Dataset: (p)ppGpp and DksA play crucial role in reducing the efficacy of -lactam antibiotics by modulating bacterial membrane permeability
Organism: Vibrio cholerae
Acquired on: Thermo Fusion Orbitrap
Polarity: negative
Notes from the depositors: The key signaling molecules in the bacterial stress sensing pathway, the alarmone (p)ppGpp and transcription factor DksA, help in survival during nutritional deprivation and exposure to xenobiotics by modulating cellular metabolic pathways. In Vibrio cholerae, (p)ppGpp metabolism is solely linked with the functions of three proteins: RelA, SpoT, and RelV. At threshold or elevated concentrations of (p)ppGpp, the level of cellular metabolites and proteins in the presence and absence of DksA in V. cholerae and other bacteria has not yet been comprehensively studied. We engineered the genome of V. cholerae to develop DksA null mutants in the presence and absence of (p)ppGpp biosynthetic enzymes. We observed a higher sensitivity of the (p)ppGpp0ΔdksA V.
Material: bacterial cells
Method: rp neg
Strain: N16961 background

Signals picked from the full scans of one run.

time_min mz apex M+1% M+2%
8.70 284.981 1.1e4 - -
8.70 440.889 9.0e3 - -
8.70 343.979 8.9e3 - -
8.70 437.007 8.4e3 - -
8.70 224.999 8.0e3 - -
8.70 324.017 7.6e3 - -
8.70 372.902 7.6e3 - -
8.73 286.976 2.8e4 - -
8.73 348.993 2.1e4 - -
8.73 530.866 1.0e4 - -
8.73 345.018 8.9e3 - -
8.73 347.034 8.3e3 - -
8.73 432.865 7.7e3 - -
8.76 311.013 3.0e4 - -
8.76 469.913 2.5e4 - -
8.76 327.005 2.1e4 - -
8.76 202.994 2.0e4 - -
8.76 436.877 1.3e4 - -
8.76 342.003 1.2e4 - -
8.76 251.011 1.1e4 - -
8.76 371.993 9.8e3 - -
8.76 234.984 8.2e3 - -
8.76 225.016 7.9e3 - -
8.79 288.992 3.3e4 - -
8.79 383.015 3.0e4 - -
8.79 292.987 2.9e4 - -
8.79 218.989 2.2e4 - -
8.79 368.890 1.9e4 - -
8.79 588.898 1.8e4 - -
8.79 351.045 1.4e4 - -
8.79 235.000 1.4e4 - -
8.79 300.969 1.2e4 - -
8.79 212.998 8.8e3 - -
8.79 498.916 8.4e3 - -
8.79 375.985 8.4e3 - -
8.79 386.009 8.4e3 - -
8.79 340.900 8.2e3 - -
8.79 228.964 8.1e3 - -
8.82 260.997 2.9e4 - -
8.82 269.002 2.5e4 - -
8.82 252.991 2.5e4 - -
8.82 257.002 2.0e4 - -
8.82 537.901 1.7e4 - -
8.82 298.997 1.5e4 - -
8.82 378.984 1.1e4 - -
8.82 200.998 1.1e4 - -
8.82 404.000 1.0e4 - -
8.82 249.016 8.9e3 - -
8.82 395.035 8.7e3 - -
8.85 367.020 2.6e4 - -
8.85 395.909 2.5e4 - -
8.85 353.024 1.8e4 - -
8.85 160.976 1.6e4 - -
8.85 430.928 1.3e4 - -
8.85 527.872 1.1e4 - -
8.85 146.987 7.5e3 - -
8.85 299.033 7.2e3 - -
8.88 394.891 3.1e4 - -
8.88 371.015 2.7e4 - -
8.88 324.993 2.5e4 - -
8.88 223.097 2.4e4 - -
8.88 391.897 1.8e4 - -
8.88 347.014 1.6e4 - -
8.88 146.961 1.5e4 - -
8.88 270.981 1.5e4 - -
8.88 413.026 1.4e4 - -
8.88 233.004 1.3e4 - -
8.88 379.931 1.3e4 - -
8.88 224.979 1.1e4 - -
8.88 277.011 1.1e4 - -
8.88 214.994 1.0e4 - -
8.88 131.071 1.0e4 - -
8.91 303.007 3.1e4 - -
8.91 514.893 2.7e4 - -
8.91 269.022 1.2e4 - -
8.91 335.034 1.1e4 - -
8.91 229.009 1.1e4 - -
8.91 422.991 8.4e3 - -
8.91 411.046 8.1e3 - -
8.94 315.008 2.6e4 - -
8.94 322.977 2.4e4 - -
8.94 343.019 2.4e4 - -
8.94 250.995 2.4e4 - -
8.94 394.976 2.4e4 - -
8.94 317.023 1.6e4 - -
8.94 296.890 1.5e4 - -
8.94 297.017 1.4e4 - -
8.94 266.986 9.4e3 - -
8.97 463.161 3.2e4 - -
8.97 283.001 3.2e4 - -
8.97 274.992 3.2e4 - -
8.97 166.051 2.8e4 - -
8.97 415.021 2.7e4 - -
8.97 323.909 2.7e4 - -
8.97 286.992 2.4e4 - -
8.97 417.156 2.0e4 - -
8.97 255.006 1.9e4 - -
8.97 510.882 1.9e4 - -
8.97 94.995 1.9e4 - -
8.97 220.984 1.8e4 - -
8.97 254.986 1.8e4 - -
8.97 300.902 1.7e4 - -
8.97 397.031 1.6e4 - -
8.97 91.014 1.5e4 - -
8.97 92.928 1.4e4 - -
8.97 402.985 1.3e4 - -
8.97 301.008 1.3e4 - -
8.97 170.944 1.3e4 - -
8.97 377.024 1.1e4 - -
8.97 249.964 9.0e3 - -
9.00 362.941 3.4e4 - -
9.00 287.012 3.3e4 - -
9.00 335.014 3.0e4 - -
9.00 433.048 2.2e4 - -
9.00 240.929 2.0e4 - -
9.00 316.987 1.9e4 - -
9.00 255.922 1.8e4 - -
9.00 349.029 1.5e4 - -
9.00 551.016 1.2e4 - -
9.03 289.008 3.2e4 - -
9.03 374.907 3.1e4 - -
9.03 307.019 2.9e4 - -
9.03 334.977 1.2e4 - -
9.03 383.051 1.0e4 - -
9.03 301.028 9.6e3 - -
9.03 99.926 9.6e3 - -
9.06 389.006 3.3e4 - -
9.06 221.082 2.2e4 - -
9.06 401.042 2.2e4 - -
9.06 267.006 2.1e4 - -
9.06 427.021 1.7e4 - -
9.06 429.037 1.5e4 - -
9.06 459.884 1.3e4 - -
9.06 328.904 9.4e3 - -
9.06 401.025 9.1e3 - -
9.09 406.996 3.2e4 - -
9.09 421.011 2.5e4 - -
9.09 447.027 2.4e4 - -
9.09 308.916 1.9e4 - -
9.09 299.012 1.8e4 - -
9.09 293.003 1.7e4 - -
9.09 381.035 1.4e4 - -
9.09 339.025 1.4e4 - -
9.09 415.058 1.2e4 - -
9.12 162.982 2.9e4 - -
9.12 520.910 2.6e4 - -
9.12 366.984 2.3e4 - -
9.12 319.019 2.2e4 - -
9.12 342.984 2.1e4 - -
9.12 318.998 1.9e4 - -
9.12 372.974 1.8e4 - -
9.12 359.013 1.6e4 - -
9.12 327.008 1.2e4 - -
9.12 537.001 9.5e3 - -
9.15 436.987 3.2e4 - -
9.15 258.981 3.0e4 - -
9.15 404.981 2.7e4 - -
9.15 321.211 2.5e4 - -
9.15 321.014 1.7e4 - -
9.15 385.031 1.6e4 - -
9.15 331.018 1.1e4 - -
9.18 365.004 3.3e4 - -
9.18 292.983 2.1e4 - -
9.18 379.020 1.8e4 - -
9.18 295.002 1.7e4 - -
9.18 463.038 1.5e4 - -
9.18 313.011 1.4e4 - -
9.18 230.986 1.4e4 - -
9.21 339.005 2.4e4 - -
9.21 398.990 2.1e4 - -
9.21 383.015 2.0e4 - -
9.21 435.027 1.6e4 - -
9.24 344.996 3.2e4 - -
9.24 296.978 3.0e4 - -
9.24 310.993 1.9e4 - -
9.24 144.923 1.5e4 - -
9.24 375.026 1.4e4 - -
9.24 178.994 1.3e4 - -
9.24 483.029 1.3e4 - -
9.27 317.003 3.1e4 - -
9.27 431.032 2.4e4 - -
9.27 454.978 1.5e4 - -
9.27 443.032 1.2e4 - -
9.27 280.986 1.2e4 - -
9.27 477.038 1.2e4 - -
9.27 91.014 1.1e4 - -
9.30 445.012 2.6e4 - -
9.30 480.992 2.3e4 - -
9.30 409.011 2.2e4 - -
9.30 595.022 1.9e4 - -
9.30 577.031 1.5e4 - -
9.30 465.054 1.5e4 - -
9.30 527.035 1.4e4 - -
9.30 330.982 1.4e4 - -
9.30 601.013 1.4e4 - -
9.30 615.029 1.2e4 - -
9.33 533.042 3.3e4 - -
9.33 397.010 3.1e4 - -
9.33 357.015 2.9e4 - -
9.33 497.024 2.9e4 - -
